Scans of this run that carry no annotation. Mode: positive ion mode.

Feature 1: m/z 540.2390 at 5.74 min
ms2 <- data.frame(masses = c(101.057, 105.031, 123.041, 177.089, 199.093, 201.110, 377.197, 378.192, 401.216, 505.245),
  heights = c(9, 28, 12, 100, 12, 28, 41, 14, 10, 17))

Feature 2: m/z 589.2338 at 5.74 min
ms2 <- data.frame(masses = c(133.108, 276.173, 321.099, 322.125, 352.247, 381.251, 387.233, 399.235, 535.363, 587.284),
  heights = c(36, 33, 70, 34, 34, 36, 52, 36, 40, 100))

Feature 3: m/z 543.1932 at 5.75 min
ms2 <- data.frame(masses = c(95.083, 105.031, 106.035, 177.089, 199.097, 201.115, 377.190, 378.199, 505.244, 541.295),
  heights = c(32, 68, 24, 100, 38, 32, 29, 24, 36, 51))

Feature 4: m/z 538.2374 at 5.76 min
ms2 <- data.frame(masses = c(105.031, 111.043, 177.090, 178.093, 199.095, 327.143, 345.151, 377.194, 399.202, 401.215),
  heights = c(22, 13, 100, 16, 42, 13, 23, 20, 20, 13))

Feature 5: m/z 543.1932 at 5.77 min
ms2 <- data.frame(masses = c(105.034, 109.097, 153.076, 177.090, 201.112, 261.109, 287.110, 349.057, 377.198, 378.200),
  heights = c(49, 50, 37, 71, 49, 100, 39, 96, 42, 41))

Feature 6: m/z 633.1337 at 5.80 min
ms2 <- data.frame(masses = c(153.026, 163.073, 293.185, 307.092, 308.094, 327.075, 349.058, 350.061, 351.064, 367.073),
  heights = c(3, 4, 4, 100, 17, 6, 37, 10, 4, 4))

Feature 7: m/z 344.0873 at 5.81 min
ms2 <- data.frame(masses = c(152.060, 153.066, 163.074, 168.055, 215.025, 228.091, 251.046, 327.077, 328.080),
  heights = c(10, 3, 7, 4, 4, 2, 3, 100, 18))

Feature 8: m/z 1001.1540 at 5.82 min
ms2 <- data.frame(masses = c(349.058, 350.061, 351.064, 367.069, 368.073, 500.799, 510.267, 518.976, 675.128, 676.135),
  heights = c(100, 14, 4, 4, 5, 2, 2, 2, 17, 5))

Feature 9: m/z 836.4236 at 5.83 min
ms2 <- data.frame(masses = c(111.043, 129.054, 183.102, 201.112, 273.169, 401.216, 529.259, 801.425, 802.434, 819.441),
  heights = c(58, 31, 31, 100, 49, 59, 29, 85, 45, 41))

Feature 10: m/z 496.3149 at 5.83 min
ms2 <- data.frame(masses = c(98.989, 104.106, 124.998, 177.089, 184.071, 185.080, 293.210, 301.213, 341.187, 478.317),
  heights = c(15, 62, 20, 31, 100, 14, 23, 16, 14, 40))

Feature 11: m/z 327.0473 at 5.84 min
ms2 <- data.frame(masses = c(152.060, 169.063, 202.075, 226.077, 280.296, 285.279, 292.295, 293.293, 310.309, 311.311),
  heights = c(10, 6, 5, 4, 6, 10, 5, 5, 100, 24))

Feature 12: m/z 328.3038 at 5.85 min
ms2 <- data.frame(masses = c(149.059, 280.296, 281.296, 285.275, 286.280, 292.294, 293.298, 310.309, 311.312, 312.310),
  heights = c(5, 7, 3, 6, 5, 6, 4, 100, 35, 3))

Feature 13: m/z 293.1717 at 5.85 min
ms2 <- data.frame(masses = c(98.983, 117.996, 125.090, 129.050, 153.030, 154.033, 155.108, 177.085, 186.001, 195.104),
  heights = c(18, 6, 5, 5, 100, 6, 8, 12, 6, 6))

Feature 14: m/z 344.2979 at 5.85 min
ms2 <- data.frame(masses = c(105.032, 106.038, 163.073, 164.075, 247.238, 283.264, 284.261, 327.076, 328.075, 342.349),
  heights = c(41, 12, 100, 9, 7, 11, 13, 19, 16, 9))

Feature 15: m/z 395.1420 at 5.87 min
ms2 <- data.frame(masses = c(89.057, 133.081, 145.120, 146.122, 177.089, 251.045, 252.052, 277.056, 337.105, 339.096),
  heights = c(8, 8, 100, 9, 10, 63, 15, 10, 11, 11))

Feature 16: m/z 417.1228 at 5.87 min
ms2 <- data.frame(masses = c(123.112, 153.958, 160.116, 172.114, 208.932, 235.202, 351.110, 373.127, 383.276, 387.695),
  heights = c(100, 85, 81, 85, 85, 100, 85, 88, 88, 85))

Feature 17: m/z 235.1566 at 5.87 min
ms2 <- data.frame(masses = c(122.099, 130.093, 159.044, 164.141, 173.135, 179.103, 197.011, 211.003, 218.191, 233.074),
  heights = c(25, 26, 29, 24, 24, 100, 23, 26, 24, 70))

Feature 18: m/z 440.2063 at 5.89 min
ms2 <- data.frame(masses = c(101.060, 105.032, 123.042, 177.089, 178.093, 301.162, 302.165),
  heights = c(4, 10, 2, 100, 11, 12, 3))

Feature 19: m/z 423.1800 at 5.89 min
ms2 <- data.frame(masses = c(101.059, 105.032, 106.038, 130.160, 177.089, 178.094, 265.254, 301.165, 324.155, 336.188),
  heights = c(6, 19, 4, 6, 100, 16, 6, 13, 4, 5))

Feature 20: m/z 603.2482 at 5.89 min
ms2 <- data.frame(masses = c(105.032, 153.030, 163.072, 261.110, 293.190, 313.233, 315.167, 365.133, 366.139, 601.375),
  heights = c(52, 27, 43, 61, 23, 20, 19, 100, 21, 16))

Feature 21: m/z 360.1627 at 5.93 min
ms2 <- data.frame(masses = c(105.032, 106.035, 163.074, 164.078),
  heights = c(23, 2, 100, 14))

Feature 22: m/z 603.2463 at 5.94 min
ms2 <- data.frame(masses = c(153.029, 261.106, 293.185, 313.153, 315.170, 337.107, 363.182, 365.134, 366.135, 587.297),
  heights = c(29, 37, 31, 14, 26, 22, 18, 100, 23, 17))

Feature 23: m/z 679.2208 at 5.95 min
ms2 <- data.frame(masses = c(104.998, 150.066, 305.048, 330.199, 337.103, 338.112, 339.108, 365.133, 366.138, 367.144),
  heights = c(6, 7, 7, 9, 88, 25, 16, 100, 32, 7))

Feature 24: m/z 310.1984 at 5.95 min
ms2 <- data.frame(masses = c(98.983, 105.069, 109.031, 129.045, 153.029, 154.051, 183.102, 255.125, 267.154, 283.106),
  heights = c(17, 6, 7, 7, 100, 8, 6, 7, 7, 7))

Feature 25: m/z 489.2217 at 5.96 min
ms2 <- data.frame(masses = c(95.049, 119.084, 137.032, 153.027, 261.108, 293.187, 295.182, 393.187, 473.272, 474.278),
  heights = c(18, 28, 17, 22, 23, 18, 32, 19, 100, 29))

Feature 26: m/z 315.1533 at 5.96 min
ms2 <- data.frame(masses = c(105.031, 133.067, 149.058, 150.064, 175.013, 177.088, 179.149, 203.178, 287.171, 313.184),
  heights = c(54, 10, 100, 18, 24, 25, 10, 11, 9, 10))

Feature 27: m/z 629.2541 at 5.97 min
ms2 <- data.frame(masses = c(153.027, 236.996, 314.178, 335.227, 337.102, 338.107, 339.112, 421.263, 453.947, 613.397),
  heights = c(6, 7, 7, 7, 100, 21, 17, 6, 6, 6))

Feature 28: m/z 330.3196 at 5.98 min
ms2 <- data.frame(masses = c(105.032, 149.058, 150.064, 177.088, 253.208, 282.311, 294.313, 295.312, 312.323, 313.327),
  heights = c(21, 100, 11, 6, 6, 7, 8, 5, 94, 27))

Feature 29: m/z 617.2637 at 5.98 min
ms2 <- data.frame(masses = c(105.035, 186.056, 191.112, 285.146, 293.117, 303.155, 337.097, 348.708, 462.326, 487.229),
  heights = c(90, 83, 90, 87, 83, 100, 97, 87, 87, 93))

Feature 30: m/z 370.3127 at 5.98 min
ms2 <- data.frame(masses = c(106.084, 163.147, 170.950, 175.074, 183.137, 209.127, 297.203, 309.277, 310.282, 353.268),
  heights = c(65, 31, 24, 23, 25, 24, 24, 100, 24, 29))

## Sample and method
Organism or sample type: Homo sapiens
Mass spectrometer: maXis
Sample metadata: material: skin swab
Title: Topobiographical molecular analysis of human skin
